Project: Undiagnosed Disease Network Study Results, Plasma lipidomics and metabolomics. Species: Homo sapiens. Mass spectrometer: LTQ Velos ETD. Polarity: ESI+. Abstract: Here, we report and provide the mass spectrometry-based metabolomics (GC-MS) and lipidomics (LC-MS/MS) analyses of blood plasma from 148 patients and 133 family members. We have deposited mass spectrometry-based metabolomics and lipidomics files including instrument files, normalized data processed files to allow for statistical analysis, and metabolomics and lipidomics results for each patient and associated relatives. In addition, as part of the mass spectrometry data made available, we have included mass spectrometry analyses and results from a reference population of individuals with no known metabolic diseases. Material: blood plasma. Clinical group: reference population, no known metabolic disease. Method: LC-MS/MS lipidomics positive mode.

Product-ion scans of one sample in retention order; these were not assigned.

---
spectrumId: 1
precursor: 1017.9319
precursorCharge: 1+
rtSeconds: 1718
data:
  729.6631: 4
  649.5933: 55
  647.6037: 25
  565.5122: 7
  493.4783: 8
  369.3359: 100

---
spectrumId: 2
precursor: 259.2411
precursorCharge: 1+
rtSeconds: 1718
data:
  259.2439: 100
  231.2238: 12
  217.1565: 12
  203.1689: 70
  189.1112: 28
  177.1533: 17
  176.1912: 3
  175.1858: 26
  165.1419: 6
  163.1390: 19
  161.1277: 22
  151.1937: 6
  149.1017: 18
  147.0866: 45
  135.1722: 11
  133.0857: 27
  121.1182: 10
  119.1247: 10
  109.1322: 11
  107.0882: 5
  105.0556: 6

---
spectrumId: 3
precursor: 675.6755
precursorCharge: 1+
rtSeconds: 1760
data:
  370.4004: 4
  307.2552: 32
  306.2809: 100
  305.2826: 81

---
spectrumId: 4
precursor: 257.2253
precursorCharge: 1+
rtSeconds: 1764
data:
  257.2240: 100
  229.1971: 9
  215.2522: 10
  201.1519: 32
  189.2272: 4
  187.1502: 13
  175.1711: 64
  173.1940: 5
  161.1547: 58
  149.1244: 26
  135.1120: 32
  133.0826: 5
  121.1179: 17
  109.1333: 6
  107.0877: 5
  95.0889: 9
  81.0475: 4

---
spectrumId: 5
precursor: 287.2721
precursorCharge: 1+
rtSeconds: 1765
data:
  259.2041: 12
  245.2585: 10
  231.2115: 66
  217.1581: 39
  205.1857: 31
  203.1621: 67
  193.2278: 5
  191.1898: 40
  189.1631: 49
  179.1995: 15
  177.1454: 31
  175.1539: 100
  163.1420: 13
  161.1378: 49
  151.1261: 7
  149.1261: 23
  147.1053: 25
  137.1496: 7
  135.1134: 60
  123.1034: 12
  121.1140: 22
  119.1204: 5
  109.1035: 16
  107.0955: 11
  97.0719: 5
  95.0812: 18

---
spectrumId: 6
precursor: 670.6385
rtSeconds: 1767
data:
  654.5060: 8
  653.5461: 54
  652.5715: 100
  635.5031: 24
  634.5932: 17
  626.3066: 7
  613.3508: 10
  612.3491: 20
  611.5745: 16
  610.6317: 9
  609.6702: 8
  597.3922: 7
  583.3297: 18
  582.3433: 7
  581.3038: 6
  555.4854: 9
  550.4421: 7
  539.2499: 10
  532.1614: 7
  523.3683: 5
  499.0485: 8
  496.7361: 12
  483.2791: 9
  453.3212: 7
  426.5135: 8
  425.2861: 11
  407.1385: 6
  371.2806: 31
  370.3704: 37
  369.4487: 21
  366.2924: 7
  312.3362: 22
  311.2950: 22
  303.2693: 50
  285.1890: 5
  284.3301: 7

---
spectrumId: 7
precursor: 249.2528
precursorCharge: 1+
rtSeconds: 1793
data:
  231.1173: 10
  132.1607: 100
  118.1298: 30

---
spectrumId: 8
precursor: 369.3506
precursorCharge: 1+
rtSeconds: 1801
data:
  369.3451: 100
  351.1951: 10
  327.1534: 5
  313.2743: 5
  311.1831: 3
  309.1694: 5
  299.3372: 3
  287.2396: 16
  285.2588: 4
  281.1200: 3
  273.2490: 11
  271.3049: 3
  259.2294: 13
  257.2279: 14
  247.2397: 6
  245.2076: 3
  243.2134: 23
  237.0706: 3
  233.2107: 15
  229.1912: 7
  219.2160: 6
  217.1827: 5
  215.1511: 9
  205.1866: 5
  203.1543: 12
  201.2545: 3
  189.1924: 10
  179.1433: 5
  175.1725: 9
  163.1428: 5
  161.0971: 14
  149.1110: 8
  147.1206: 10
  135.0954: 11
  123.0614: 3
  95.1086: 3

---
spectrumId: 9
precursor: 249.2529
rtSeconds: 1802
data:
  231.1439: 9
  132.0970: 100
  118.1023: 26

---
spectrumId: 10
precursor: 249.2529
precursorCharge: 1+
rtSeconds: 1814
data:
  231.1642: 11
  132.0900: 100
  118.1133: 29

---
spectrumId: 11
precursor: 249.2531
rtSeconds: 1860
data:
  231.1542: 12
  132.1341: 100
  118.1184: 28

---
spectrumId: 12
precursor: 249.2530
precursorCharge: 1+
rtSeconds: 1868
data:
  231.1017: 10
  132.1157: 100
  118.1274: 28

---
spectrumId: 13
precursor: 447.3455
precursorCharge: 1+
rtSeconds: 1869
data:
  431.3026: 21
  430.3521: 28
  413.1819: 4
  412.4315: 7
  390.2225: 5
  388.2102: 8
  363.0047: 4
  318.2412: 5
  308.1681: 29
  307.2294: 19
  290.1201: 100
  289.1825: 54
  149.0636: 7
  142.1229: 46
  141.0894: 82
  99.0716: 23
  86.0949: 7
  85.0789: 29

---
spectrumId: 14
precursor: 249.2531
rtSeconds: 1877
data:
  231.1348: 11
  132.1416: 100
  118.0976: 29

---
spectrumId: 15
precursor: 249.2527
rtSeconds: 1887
data:
  231.1658: 11
  132.1295: 100
  118.1015: 30

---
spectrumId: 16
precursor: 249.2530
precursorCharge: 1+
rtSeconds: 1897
data:
  231.0789: 11
  132.0912: 100
  118.0884: 28

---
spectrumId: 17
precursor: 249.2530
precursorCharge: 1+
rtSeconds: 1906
data:
  231.1157: 12
  132.1385: 100
  118.1196: 30

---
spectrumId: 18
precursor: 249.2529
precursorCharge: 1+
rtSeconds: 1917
data:
  231.1429: 12
  132.1176: 100

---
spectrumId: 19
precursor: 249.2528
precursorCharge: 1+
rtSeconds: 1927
data:
  231.1501: 11
  132.1407: 100
  118.1316: 30

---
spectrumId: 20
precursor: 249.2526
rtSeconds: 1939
data:
  231.1600: 11
  132.1295: 100
  118.1259: 31

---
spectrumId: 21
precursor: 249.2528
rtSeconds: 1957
data:
  231.1717: 12
  132.1417: 100
  118.1217: 30

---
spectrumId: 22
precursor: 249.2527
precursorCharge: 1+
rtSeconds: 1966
data:
  231.1790: 12
  132.1454: 100
  118.1274: 30

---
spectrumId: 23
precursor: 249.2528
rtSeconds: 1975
data:
  231.1270: 12
  132.1317: 100
  118.1091: 27

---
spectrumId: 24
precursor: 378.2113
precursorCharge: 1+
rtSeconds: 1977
data:
  360.2820: 85
  360.1796: 53
  318.8798: 45
  317.1435: 70
  189.1262: 49
  181.8312: 53
  131.0702: 47
  124.8521: 48
  123.0798: 100
  115.0746: 56
  104.9940: 43
  101.0600: 67
  99.0439: 96

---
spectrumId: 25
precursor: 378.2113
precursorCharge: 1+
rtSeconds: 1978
data:
  368.9723: 4
  361.2682: 49
  360.2768: 100
  351.2668: 5
  350.3797: 5
  343.2172: 15
  342.0929: 16
  337.1496: 6
  336.2497: 9
  335.2142: 5
  334.3295: 8
  333.3973: 5
  332.2000: 8
  321.0717: 5
  320.1458: 8
  319.2138: 23
  318.2860: 26
  316.2543: 4
  293.1825: 8
  290.2657: 7
  285.3112: 5
  265.2379: 4
  248.2826: 5
  230.9576: 4
  196.1888: 6
  195.1383: 10
  185.1456: 5
  157.1044: 9
  155.0417: 5
  141.1125: 7
  123.1202: 13
  115.1115: 14
  112.9546: 13
  111.0505: 7
  101.0788: 5
  99.1212: 10

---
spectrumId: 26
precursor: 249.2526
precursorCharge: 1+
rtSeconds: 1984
data:
  231.1141: 9
  132.1166: 100
  118.1147: 31

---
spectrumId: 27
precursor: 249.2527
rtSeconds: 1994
data:
  231.1127: 13
  132.1222: 100
  118.1292: 29

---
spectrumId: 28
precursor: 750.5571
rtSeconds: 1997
data:
  733.5561: 50
  732.7375: 100
  731.9462: 43
  723.7108: 15
  720.7094: 9
  715.4293: 13
  714.3525: 19
  707.5065: 22
  706.6129: 12
  704.5230: 12
  692.5322: 38
  691.5647: 31
  690.4208: 86
  689.4260: 23
  676.5617: 26
  674.7590: 11
  669.4807: 10
  666.2357: 10
  665.2089: 47
  662.4126: 16
  660.6227: 9
  635.4533: 10
  620.3697: 31
  619.4741: 12
  616.8298: 9
  614.2223: 13
  576.4664: 10
  564.2932: 10
  563.2891: 9
  562.4525: 12
  494.2707: 10
  493.3724: 12
  479.3724: 10
  477.3976: 11
  476.2759: 11
  283.3264: 12

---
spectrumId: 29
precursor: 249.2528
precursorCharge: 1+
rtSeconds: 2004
data:
  231.1807: 11
  132.1587: 100
  118.1423: 33

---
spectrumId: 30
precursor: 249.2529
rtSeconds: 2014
data:
  231.0975: 12
  132.1335: 100
  118.1348: 29

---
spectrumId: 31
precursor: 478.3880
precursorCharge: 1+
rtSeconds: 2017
data:
  478.3928: 100
  469.5752: 6
  462.1912: 3
  461.3336: 45
  460.4297: 42
  459.6666: 10
  443.2701: 13
  442.2987: 5
  437.2454: 3
  436.3982: 3
  435.3291: 7
  434.3862: 3
  433.2534: 4
  421.1855: 13
  420.2414: 10
  419.2282: 24
  418.2268: 17
  417.4755: 5
  416.3853: 3
  415.2205: 5
  404.3204: 3
  393.2498: 7
  392.2172: 3
  391.2446: 10
  389.3207: 4
  380.1743: 3
  379.1013: 3
  377.2324: 4
  367.2852: 3
  365.2363: 5
  348.3491: 3
  341.3553: 3
  295.1564: 3
  293.2279: 3
  251.2364: 3
  249.1472: 3

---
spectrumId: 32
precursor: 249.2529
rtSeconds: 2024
data:
  231.1651: 14
  132.1165: 100
  118.0907: 27

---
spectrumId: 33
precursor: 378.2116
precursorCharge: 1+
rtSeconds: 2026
data:
  360.2812: 86
  360.2086: 100
  356.3781: 60
  318.3477: 72
  275.7890: 67
  255.7260: 62
  253.7520: 57
  154.9281: 60
  130.9102: 63
  123.0808: 91
  115.0745: 81
  104.0462: 58
  99.0436: 86

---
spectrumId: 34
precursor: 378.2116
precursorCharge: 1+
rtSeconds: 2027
data:
  361.1686: 51
  360.2211: 100
  343.2097: 11
  342.2518: 12
  337.2943: 5
  335.2091: 4
  334.1857: 11
  327.2640: 4
  324.2484: 5
  320.1877: 16
  319.1405: 30
  318.1074: 37
  317.3250: 6
  316.2398: 4
  315.2173: 5
  304.0948: 5
  292.9735: 10
  290.2096: 10
  259.1541: 4
  248.2129: 9
  239.1743: 4
  237.2513: 5
  208.8333: 5
  196.1898: 4
  195.1268: 11
  159.1320: 7
  157.1187: 7
  142.1082: 5
  141.0968: 12
  115.1458: 11
  111.0983: 9
  99.1080: 18
  97.0831: 6

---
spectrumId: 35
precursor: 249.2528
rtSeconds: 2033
data:
  231.1429: 14
  132.1509: 100
  118.1194: 32

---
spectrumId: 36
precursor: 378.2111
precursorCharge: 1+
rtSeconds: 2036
data:
  361.1844: 59
  360.2740: 100
  350.1064: 9
  343.3807: 5
  342.4045: 10
  337.1596: 8
  335.3805: 4
  334.2585: 7
  333.3037: 7
  332.2868: 8
  327.2111: 7
  320.1996: 23
  319.1448: 16
  318.1858: 23
  316.1073: 9
  315.0746: 6
  306.1907: 7
  301.2383: 9
  293.0317: 9
  290.3055: 10
  279.2720: 4
  278.3153: 9
  277.0389: 5
  248.0527: 8
  195.1620: 7
  177.1190: 6
  157.0891: 15
  141.1233: 11
  140.1216: 5
  124.1310: 4
  123.0630: 7
  115.0805: 12
  113.1087: 10
  109.1171: 7
  99.0896: 15
  97.0686: 7
